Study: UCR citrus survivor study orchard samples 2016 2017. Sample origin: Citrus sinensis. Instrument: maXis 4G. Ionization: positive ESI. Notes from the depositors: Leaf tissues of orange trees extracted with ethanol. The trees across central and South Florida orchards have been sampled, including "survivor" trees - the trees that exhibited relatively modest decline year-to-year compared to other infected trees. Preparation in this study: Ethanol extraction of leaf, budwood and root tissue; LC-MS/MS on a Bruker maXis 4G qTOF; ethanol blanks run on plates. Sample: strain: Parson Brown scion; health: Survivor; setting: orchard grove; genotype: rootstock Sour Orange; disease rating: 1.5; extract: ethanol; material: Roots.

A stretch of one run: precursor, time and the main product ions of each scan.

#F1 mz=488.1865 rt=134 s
strong (>30%): 367.114 444.196 488.186
medium (5-30%): 178.061 189.128 201.095 203.068 207.146 210.068 226.065 241.085 243.103 259.107 273.057 333.119 368.117 383.109 445.200 446.184
weak (<5%): 182.072 184.094 211.076

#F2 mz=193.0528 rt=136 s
strong (>30%): 193.050
medium (5-30%): 135.044 146.978 170.041 178.024
weak (<5%): 122.036 133.031 137.060 140.066 142.020 149.049 152.067 160.027 161.041 164.968 165.054 169.072 170.959 179.029 181.076 188.972

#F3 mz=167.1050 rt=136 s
strong (>30%): 84.960 143.999 167.105
medium (5-30%): 102.969 121.034 124.087 125.987 145.994 151.093 152.025 152.046 162.010 164.034
weak (<5%): 161.030

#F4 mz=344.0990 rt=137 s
strong (>30%): 134.061
medium (5-30%): 116.072 121.062 123.081 135.036 135.064 143.085 171.080 181.051 183.096 207.022 231.115 245.014 246.094 289.059 301.078 302.113 317.061 344.098
weak (<5%): 294.131 327.073 336.093

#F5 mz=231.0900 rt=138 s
strong (>30%): 214.056 231.091
medium (5-30%): 111.985 123.081 156.027 156.066 167.107 175.038 176.043 177.037 181.161 185.143 186.066 187.069 188.040 189.054 197.057 202.057 213.048 215.066 222.084 229.085

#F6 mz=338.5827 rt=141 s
strong (>30%): 214.123 295.055 313.073 327.073 337.065
medium (5-30%): 85.029 116.985 121.039 143.000 145.071 164.080 167.070 210.089 253.084 258.894 296.701 303.055 305.105 321.173 327.273 333.087 335.034

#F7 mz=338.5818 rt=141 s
strong (>30%): 313.069 327.074
medium (5-30%): 85.027 95.084 124.038 161.012 185.098 193.010 193.086 234.049 254.042 273.175 309.065 316.104 318.071 319.991 321.042 326.010 327.210 327.308 336.058 336.081

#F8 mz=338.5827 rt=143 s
strong (>30%): 85.017 85.030 144.122 185.035 188.990 224.024 237.048 242.017 248.942 253.011 254.040 266.093 271.039 274.039 280.985 283.055 284.020 291.029 309.079 319.977 320.063 327.069

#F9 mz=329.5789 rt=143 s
strong (>30%): 85.027 129.053 245.039 309.060 318.071 327.075
medium (5-30%): 103.040 149.059 178.983 187.109 207.038 216.036 218.034 225.064 246.043 253.082 254.045 267.046 280.045 313.071 325.085 328.077

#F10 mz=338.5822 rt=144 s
strong (>30%): 103.036 123.077 178.005 186.101 195.015 206.027 246.062 253.032 263.097 265.046 275.062 291.079 292.913 309.045 318.062 326.060 327.069
medium (5-30%): 83.043 85.030 159.120 218.017 284.019

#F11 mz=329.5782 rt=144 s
strong (>30%): 85.027 254.052 318.075 327.079
medium (5-30%): 101.062 188.026 203.038 209.033 215.046 237.034 251.081 255.027 258.050 278.984 300.052 309.060 309.090 313.072 316.050 321.046 325.079 327.019

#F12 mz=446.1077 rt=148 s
strong (>30%): 198.053 282.147 446.112
medium (5-30%): 122.107 152.074 159.066 167.107 175.117 176.069 197.079 235.129 277.084 284.123 302.124 347.151 354.042 360.112 378.103 402.128 422.147 427.107 432.713
